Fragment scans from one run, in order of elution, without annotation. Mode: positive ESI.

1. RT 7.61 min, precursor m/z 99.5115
(88.024 676)
(96.006 524)
(97.010 1000)
(97.024 628)

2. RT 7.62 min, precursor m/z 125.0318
(124.038 361)
(124.086 1000)
(125.036 555)
(125.086 581)
(125.131 297)

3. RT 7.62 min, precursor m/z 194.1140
(119.087 282)
(135.035 368)
(135.925 374)
(151.951 288)
(153.930 356)
(158.850 356)
(194.116 1000)

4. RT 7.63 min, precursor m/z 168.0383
(85.097 358)
(85.962 260)
(92.049 73)
(151.014 1000)

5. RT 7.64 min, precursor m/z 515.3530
(116.050 221)
(150.143 262)
(238.986 243)
(259.933 152)
(275.904 182)
(305.167 205)
(307.958 175)
(318.750 274)
(333.188 205)
(342.196 167)
(345.144 167)
(384.785 251)
(384.820 194)
(404.174 156)
(411.770 160)
(493.811 270)
(496.776 175)
(515.351 1000)

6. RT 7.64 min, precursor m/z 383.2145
(116.047 438)
(172.113 679)
(174.115 714)
(255.023 411)
(264.875 196)
(293.123 500)
(315.144 464)
(324.310 375)
(328.192 447)
(342.906 482)
(360.018 402)
(360.241 330)
(364.282 366)
(380.900 80)
(381.235 544)
(383.220 1000)

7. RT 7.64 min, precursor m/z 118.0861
(116.974 151)
(118.009 197)
(118.085 1000)

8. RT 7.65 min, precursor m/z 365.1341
(158.895 159)
(174.107 209)
(202.118 252)
(210.954 193)
(223.118 73)
(243.109 90)
(279.089 183)
(289.057 156)
(296.078 140)
(305.233 213)
(341.259 146)
(349.263 136)
(355.713 70)
(359.249 136)
(363.330 150)
(365.136 1000)

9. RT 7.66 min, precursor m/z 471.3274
(188.098 181)
(194.932 122)
(234.039 127)
(247.940 110)
(273.906 110)
(287.080 125)
(293.137 136)
(306.808 145)
(330.997 110)
(333.127 136)
(379.167 145)
(388.832 195)
(413.264 164)
(468.458 113)
(468.535 156)
(469.315 122)
(469.368 178)
(471.326 1000)

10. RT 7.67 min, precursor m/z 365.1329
(83.088 809)
(117.093 544)
(179.779 736)
(181.926 706)
(215.973 824)
(226.956 456)
(251.080 662)
(252.876 589)
(256.868 485)
(266.093 750)
(321.175 500)
(331.293 1000)
(345.230 736)
(346.161 530)
(347.194 927)
(363.186 765)

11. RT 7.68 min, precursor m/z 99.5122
(87.005 732)
(97.029 1000)
(98.011 1000)

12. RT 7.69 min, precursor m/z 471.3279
(99.077 188)
(131.066 188)
(183.051 143)
(184.873 203)
(190.997 211)
(228.111 237)
(243.041 177)
(258.004 173)
(281.266 165)
(285.912 135)
(362.365 158)
(386.945 139)
(403.072 195)
(430.226 195)
(431.245 169)
(450.857 165)
(469.311 169)
(471.329 1000)

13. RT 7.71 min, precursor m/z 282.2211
(83.081 117)
(125.094 173)
(134.101 208)
(169.043 150)
(175.021 182)
(176.960 202)
(184.919 166)
(191.181 182)
(211.127 127)
(241.040 228)
(243.919 101)
(246.234 91)
(253.110 156)
(260.029 29)
(274.901 137)
(282.217 1000)

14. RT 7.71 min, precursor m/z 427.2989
(121.062 254)
(126.040 210)
(128.954 170)
(222.964 196)
(223.098 241)
(252.876 179)
(252.930 281)
(268.864 179)
(286.013 223)
(312.897 219)
(355.117 228)
(363.262 245)
(386.273 339)
(387.798 174)
(408.912 170)
(425.223 237)
(425.286 438)
(427.299 1000)

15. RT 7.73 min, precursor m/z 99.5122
(75.470 211)
(90.505 67)
(97.011 274)
(99.514 1000)

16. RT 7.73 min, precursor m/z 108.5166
(86.999 1000)
(89.509 631)
(96.008 496)
(97.514 504)
(98.510 937)

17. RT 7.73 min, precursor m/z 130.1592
(99.511 612)
(99.548 310)
(111.044 345)
(120.529 345)
(130.156 1000)

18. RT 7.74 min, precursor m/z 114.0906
(102.686 282)
(111.514 261)
(114.089 1000)

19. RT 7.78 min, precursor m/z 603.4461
(90.977 298)
(101.066 171)
(102.071 202)
(113.065 225)
(133.084 279)
(175.037 217)
(221.128 279)
(273.075 233)
(276.212 205)
(291.113 186)
(321.903 186)
(327.225 171)
(352.702 186)
(471.243 205)
(562.746 174)
(590.584 178)
(601.448 202)
(603.450 1000)

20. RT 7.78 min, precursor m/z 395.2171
(99.121 448)
(158.976 419)
(168.073 382)
(173.008 581)
(177.002 412)
(189.001 699)
(191.016 463)
(199.002 368)
(254.133 404)
(311.177 412)
(313.165 382)
(331.182 427)
(348.195 463)
(352.191 956)
(354.201 397)
(369.190 419)
(372.200 1000)
(395.213 397)

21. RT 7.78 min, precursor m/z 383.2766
(203.926 231)
(239.072 282)
(256.878 227)
(285.281 222)
(322.164 269)
(328.128 130)
(328.168 264)
(331.222 97)
(333.312 176)
(336.299 65)
(345.027 287)
(350.305 208)
(361.046 153)
(361.949 208)
(374.045 199)
(377.726 125)
(381.327 236)
(383.272 1000)

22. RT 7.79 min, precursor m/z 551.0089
(107.966 563)
(115.966 395)
(135.084 588)
(169.079 538)
(177.113 420)
(223.083 428)
(250.908 571)
(285.301 538)
(398.262 403)
(401.155 386)
(424.244 386)
(428.756 428)
(451.969 487)
(527.016 471)
(527.997 386)
(528.486 496)
(528.983 1000)
(537.997 555)

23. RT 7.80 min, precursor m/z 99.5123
(87.009 1000)
(99.513 970)

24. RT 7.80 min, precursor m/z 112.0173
(74.941 489)
(79.928 648)
(88.004 659)
(89.004 705)
(97.007 795)
(100.012 773)
(101.014 591)
(104.953 602)
(108.138 170)
(109.020 1000)
(110.016 773)
(110.071 386)
(112.019 705)

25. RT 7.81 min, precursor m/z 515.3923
(90.981 140)
(132.980 174)
(207.089 148)
(230.867 148)
(231.172 174)
(240.957 148)
(299.117 116)
(308.832 145)
(327.290 108)
(331.761 108)
(350.741 145)
(394.186 113)
(441.286 145)
(446.815 121)
(453.221 113)
(480.444 116)
(485.898 153)
(515.391 1000)

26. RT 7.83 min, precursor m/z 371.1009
(91.060 222)
(227.032 306)
(227.958 273)
(266.998 324)
(268.975 315)
(269.990 250)
(284.054 282)
(286.010 255)
(288.045 347)
(303.025 236)
(305.018 222)
(308.025 231)
(310.000 259)
(324.323 315)
(342.808 255)
(355.069 1000)
(356.065 611)
(369.427 412)

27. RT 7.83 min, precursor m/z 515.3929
(159.061 203)
(166.005 153)
(202.931 180)
(255.949 150)
(257.937 150)
(315.180 167)
(319.216 160)
(327.024 180)
(350.190 163)
(361.832 160)
(377.201 207)
(415.058 157)
(418.723 187)
(449.230 167)
(449.892 173)
(491.016 153)
(513.779 210)
(515.392 1000)

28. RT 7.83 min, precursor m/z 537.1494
(149.045 238)
(167.051 268)
(207.040 253)
(209.025 276)
(223.065 1000)
(225.045 398)
(250.971 249)
(267.004 433)
(268.985 437)
(281.052 314)
(298.358 245)
(299.059 605)
(300.066 387)
(326.040 249)
(355.073 778)
(371.102 854)
(372.113 249)
(373.092 272)

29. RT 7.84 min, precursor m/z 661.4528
(107.966 229)
(177.116 240)
(196.885 185)
(249.144 178)
(255.072 240)
(294.109 193)
(296.818 189)
(308.297 382)
(330.824 229)
(331.200 185)
(404.866 236)
(409.934 193)
(442.715 189)
(551.354 211)
(564.889 236)
(573.406 178)
(634.983 185)
(661.455 1000)

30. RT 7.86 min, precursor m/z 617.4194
(284.825 93)
(295.173 114)
(306.868 109)
(308.870 104)
(325.957 128)
(337.101 145)
(337.134 95)
(340.016 112)
(355.204 93)
(361.057 133)
(427.333 128)
(439.446 124)
(465.242 102)
(508.776 95)
(571.475 124)
(614.458 97)
(615.893 114)
(617.427 1000)

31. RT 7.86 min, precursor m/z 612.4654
(89.062 970)
(125.029 731)
(133.090 1000)
(135.107 746)
(285.197 627)
(295.884 762)
(312.173 687)
(330.144 836)
(343.220 731)
(371.370 821)
(372.233 657)
(374.734 612)
(424.232 672)
(510.953 926)
(526.299 911)
(567.443 821)
(574.549 895)
(609.491 612)

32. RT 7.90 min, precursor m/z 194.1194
(135.043 653)
(135.089 525)
(190.881 614)
(194.116 1000)

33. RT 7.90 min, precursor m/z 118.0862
(117.108 233)
(117.883 102)
(118.087 1000)

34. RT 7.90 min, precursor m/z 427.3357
(89.062 237)
(90.975 180)
(111.122 228)
(125.040 237)
(140.068 189)
(158.978 254)
(184.884 184)
(208.926 193)
(247.021 232)
(272.917 272)
(275.854 158)
(332.767 189)
(344.842 189)
(354.196 268)
(361.831 167)
(404.841 167)
(425.283 228)
(427.331 1000)

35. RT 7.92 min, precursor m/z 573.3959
(111.080 436)
(226.959 359)
(245.928 282)
(252.866 404)
(261.145 378)
(279.950 269)
(312.029 289)
(320.826 333)
(320.869 282)
(333.874 346)
(334.852 391)
(401.226 397)
(405.862 397)
(528.000 308)
(529.010 391)
(529.971 372)
(539.510 449)
(573.396 1000)

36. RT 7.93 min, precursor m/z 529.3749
(80.949 164)
(132.989 134)
(135.984 126)
(151.012 141)
(152.992 136)
(155.069 116)
(169.037 116)
(201.091 106)
(267.990 124)
(362.917 149)
(416.771 111)
(418.697 141)
(423.772 114)
(423.830 129)
(487.199 159)
(527.160 119)
(527.343 154)
(529.369 1000)

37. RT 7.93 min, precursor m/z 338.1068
(132.982 331)
(147.042 457)
(149.023 417)
(152.997 378)
(158.968 402)
(162.912 370)
(188.991 370)
(238.903 331)
(240.916 370)
(257.263 441)
(260.247 417)
(278.996 284)
(308.893 315)
(309.096 457)
(319.286 370)
(321.158 417)
(327.706 512)
(338.104 1000)

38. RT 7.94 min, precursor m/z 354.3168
(79.888 139)
(99.062 215)
(102.043 130)
(113.076 215)
(117.071 209)
(127.096 132)
(131.088 183)
(135.081 139)
(140.073 143)
(149.083 128)
(286.329 149)
(313.292 403)
(314.289 162)
(331.303 816)
(331.366 168)
(332.303 288)
(349.324 149)
(354.319 1000)

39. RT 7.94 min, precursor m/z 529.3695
(203.044 169)
(205.878 226)
(215.089 187)
(226.950 126)
(251.118 178)
(268.137 139)
(268.166 111)
(273.049 133)
(348.799 157)
(349.951 199)
(355.162 145)
(362.925 178)
(363.145 148)
(390.166 151)
(442.881 139)
(466.739 178)
(509.273 142)
(529.373 1000)

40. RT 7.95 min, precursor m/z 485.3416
(80.947 143)
(82.947 147)
(181.950 160)
(222.982 174)
(241.973 184)
(262.883 126)
(269.963 119)
(273.111 218)
(297.119 130)
(306.276 164)
(353.220 99)
(355.199 160)
(355.327 130)
(362.838 123)
(392.124 113)
(417.246 113)
(463.048 99)
(485.346 1000)

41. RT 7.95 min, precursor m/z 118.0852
(117.956 160)
(118.085 1000)
(118.162 113)

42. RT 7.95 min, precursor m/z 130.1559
(111.022 273)
(113.961 328)
(120.023 290)
(130.158 1000)

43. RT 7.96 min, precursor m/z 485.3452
(100.900 143)
(107.964 128)
(152.135 146)
(166.961 128)
(171.008 114)
(203.055 116)
(235.997 163)
(315.236 109)
(402.844 104)
(404.762 119)
(415.130 116)
(436.836 111)
(437.801 148)
(460.234 119)
(464.029 116)
(482.795 148)
(483.399 156)
(485.340 1000)

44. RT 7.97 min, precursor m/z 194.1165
(119.048 388)
(135.047 316)
(135.091 415)
(154.064 355)
(161.057 375)
(166.096 316)
(167.066 533)
(194.120 1000)

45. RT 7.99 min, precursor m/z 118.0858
(100.025 295)
(111.979 244)
(118.085 1000)

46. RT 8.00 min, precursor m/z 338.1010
(80.047 97)
(109.908 774)
(140.066 677)
(174.953 903)
(216.005 968)
(223.891 838)
(246.144 210)
(254.126 1000)
(276.109 903)
(278.114 629)
(280.190 983)
(297.236 387)
(308.220 468)
(319.951 403)
(324.071 193)
(333.875 790)
(338.101 709)

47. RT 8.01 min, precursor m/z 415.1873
(116.054 729)
(142.934 225)
(169.043 254)
(172.051 258)
(172.124 303)
(203.061 176)
(228.090 201)
(229.057 303)
(235.096 221)
(252.882 188)
(293.168 193)
(344.192 197)
(372.335 209)
(397.420 234)
(398.324 213)
(413.327 225)
(413.369 238)
(415.193 1000)

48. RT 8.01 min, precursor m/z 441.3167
(127.152 121)
(158.968 112)
(164.963 101)
(194.103 86)
(216.918 112)
(232.218 116)
(244.860 116)
(251.134 90)
(284.928 88)
(286.013 81)
(288.928 130)
(326.886 134)
(352.779 196)
(378.927 99)
(383.212 112)
(383.772 79)
(439.237 77)
(441.317 1000)

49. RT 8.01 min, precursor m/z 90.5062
(88.022 1000)

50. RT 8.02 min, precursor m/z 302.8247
(80.946 595)
(90.061 716)
(141.167 878)
(162.910 892)
(174.997 919)
(184.892 622)
(190.036 1000)
(193.900 459)
(259.897 824)
(284.184 459)
(285.852 595)
(285.875 567)
(301.138 811)

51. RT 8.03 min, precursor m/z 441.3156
(81.055 270)
(165.050 179)
(208.898 198)
(226.948 163)
(227.945 238)
(236.910 206)
(244.838 222)
(252.970 206)
(255.062 167)
(312.823 175)
(348.068 238)
(376.212 171)
(387.156 190)
(393.364 163)
(402.337 179)
(423.380 222)
(439.245 198)
(441.319 1000)

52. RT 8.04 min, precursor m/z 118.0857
(110.977 116)
(118.085 1000)

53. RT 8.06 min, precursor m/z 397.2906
(85.100 123)
(125.027 141)
(157.101 112)
(158.980 112)
(195.118 126)
(215.051 128)
(242.855 130)
(278.947 128)
(328.967 161)
(333.087 130)
(335.817 137)
(351.869 121)
(355.806 112)
(357.812 159)
(378.334 141)
(395.159 141)
(395.232 235)
(397.292 1000)

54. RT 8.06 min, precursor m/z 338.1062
(121.014 750)
(127.087 303)
(142.123 982)
(200.857 857)
(271.068 1000)
(290.891 286)
(297.204 625)
(308.904 643)

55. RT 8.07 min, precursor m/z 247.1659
(124.086 1000)
(125.087 270)
(148.090 270)
(159.000 190)
(189.128 276)
(200.066 589)
(212.145 411)
(219.973 258)
(222.240 92)
(222.931 264)
(223.023 313)

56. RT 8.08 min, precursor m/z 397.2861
(127.013 286)
(133.086 421)
(168.036 534)
(174.125 549)
(184.887 519)
(249.140 346)
(285.804 331)
(327.915 436)
(334.867 316)
(345.259 421)
(356.786 331)
(378.339 308)
(379.312 436)
(380.271 316)
(391.466 398)
(395.169 316)
(395.216 316)
(397.288 1000)

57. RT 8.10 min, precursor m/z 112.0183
(79.003 529)
(88.001 493)
(89.004 882)
(89.087 309)
(97.013 485)
(98.008 493)
(98.033 154)
(100.014 919)
(100.956 302)
(101.011 390)
(101.102 162)
(101.997 515)
(106.016 904)
(107.016 456)
(109.017 419)
(110.016 1000)
(112.021 522)

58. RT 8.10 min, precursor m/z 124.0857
(123.089 155)
(124.034 121)
(124.085 1000)
(124.190 20)

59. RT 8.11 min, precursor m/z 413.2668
(116.045 558)
(147.984 529)
(178.996 385)
(184.895 770)
(191.916 779)
(202.942 481)
(247.894 539)
(284.224 452)
(300.814 519)
(301.138 269)
(343.260 548)
(351.243 519)
(367.198 298)
(368.800 596)
(396.205 635)
(409.205 539)
(411.324 491)
(413.266 1000)

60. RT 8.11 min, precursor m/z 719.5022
(141.073 395)
(186.108 408)
(205.088 420)
(215.133 478)
(239.980 338)
(243.153 452)
(255.056 357)
(290.722 439)
(302.779 408)
(382.877 408)
(424.916 369)
(634.641 350)
(678.979 369)
(687.683 395)
(711.718 357)
(716.520 458)
(717.973 344)
(719.497 1000)

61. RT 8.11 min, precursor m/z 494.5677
(101.075 129)
(111.120 205)
(146.912 149)
(167.048 132)
(211.105 129)
(235.892 190)
(273.138 187)
(275.102 155)
(312.830 187)
(352.235 149)
(368.277 167)
(368.678 161)
(370.669 164)
(373.203 196)
(381.319 152)
(411.158 193)
(453.749 161)
(494.567 1000)

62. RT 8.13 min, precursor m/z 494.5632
(191.192 109)
(200.869 117)
(231.904 138)
(257.918 79)
(328.240 89)
(337.108 70)
(343.821 121)
(351.067 128)
(393.282 81)
(403.000 115)
(411.275 74)
(425.826 113)
(428.167 68)
(485.818 115)
(488.143 91)
(489.820 91)
(492.396 66)
(494.567 1000)

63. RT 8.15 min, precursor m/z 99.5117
(87.003 528)
(88.006 512)
(92.944 392)
(97.005 1000)
(98.011 616)

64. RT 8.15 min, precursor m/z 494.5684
(172.114 986)
(183.945 714)
(211.038 914)
(217.080 1000)
(290.834 571)
(292.820 800)
(310.773 743)
(315.882 400)
(318.782 443)
(320.171 943)
(378.865 529)
(404.697 700)
(411.867 757)
(413.717 486)
(449.372 457)
(455.198 700)
(490.402 286)
(490.794 428)

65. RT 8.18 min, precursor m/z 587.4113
(123.107 139)
(165.802 123)
(169.027 125)
(176.030 174)
(205.003 128)
(211.093 155)
(226.890 128)
(248.849 117)
(288.827 172)
(301.131 136)
(315.190 136)
(346.072 123)
(416.280 174)
(431.142 144)
(573.338 161)
(581.703 125)
(585.482 136)
(587.411 1000)

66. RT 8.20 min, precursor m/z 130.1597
(78.996 98)
(83.086 57)
(95.072 83)
(97.010 116)
(100.894 30)
(111.020 426)
(113.963 131)
(115.960 119)
(120.026 211)
(121.019 134)
(124.978 101)
(126.968 74)
(130.158 1000)

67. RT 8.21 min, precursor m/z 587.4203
(216.827 247)
(251.052 271)
(251.122 259)
(263.157 247)
(279.130 253)
(283.169 282)
(313.302 318)
(332.768 306)
(358.753 253)
(360.944 412)
(400.072 259)
(446.751 229)
(473.100 382)
(505.682 282)
(543.396 341)
(545.590 306)
(567.436 259)
(587.420 1000)

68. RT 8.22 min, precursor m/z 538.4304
(168.043 568)
(177.110 368)
(195.126 576)
(202.877 384)
(234.137 448)
(323.145 448)
(352.843 336)
(360.147 376)
(361.170 328)
(414.276 328)
(426.236 616)
(493.410 656)
(497.015 536)
(500.140 400)
(507.816 336)
(535.284 360)
(536.554 328)
(538.433 1000)

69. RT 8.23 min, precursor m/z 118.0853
(117.976 354)
(118.087 1000)
(118.510 186)

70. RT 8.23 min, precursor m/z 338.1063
(142.944 496)
(158.935 333)
(164.869 522)
(167.923 1000)
(170.210 279)
(259.142 613)
(265.093 288)
(272.166 513)
(296.136 351)
(317.184 315)
(319.905 640)
(326.915 432)
(336.178 162)
(338.108 838)

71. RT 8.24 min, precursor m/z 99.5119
(99.511 1000)

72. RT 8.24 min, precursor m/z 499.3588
(85.036 70)
(121.016 77)
(152.000 60)
(197.116 83)
(226.950 62)
(296.862 74)
(312.197 85)
(342.317 69)
(379.109 65)
(423.817 62)
(428.751 60)
(431.814 82)
(454.672 66)
(475.383 75)
(477.385 90)
(478.471 81)
(497.391 70)
(499.364 1000)

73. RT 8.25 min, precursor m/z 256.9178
(96.008 432)
(96.106 51)
(137.101 449)
(139.992 432)
(141.990 466)
(143.124 220)
(177.971 542)
(186.987 424)
(202.144 339)
(233.889 1000)
(234.902 407)
(235.080 373)
(235.895 254)
(251.909 288)

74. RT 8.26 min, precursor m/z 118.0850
(76.038 269)
(90.016 226)
(99.969 241)
(114.983 255)
(118.086 1000)

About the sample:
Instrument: maXis
Run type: blank
Method: C18 reverse phase, ESI positive, maXis Impact HD
Project: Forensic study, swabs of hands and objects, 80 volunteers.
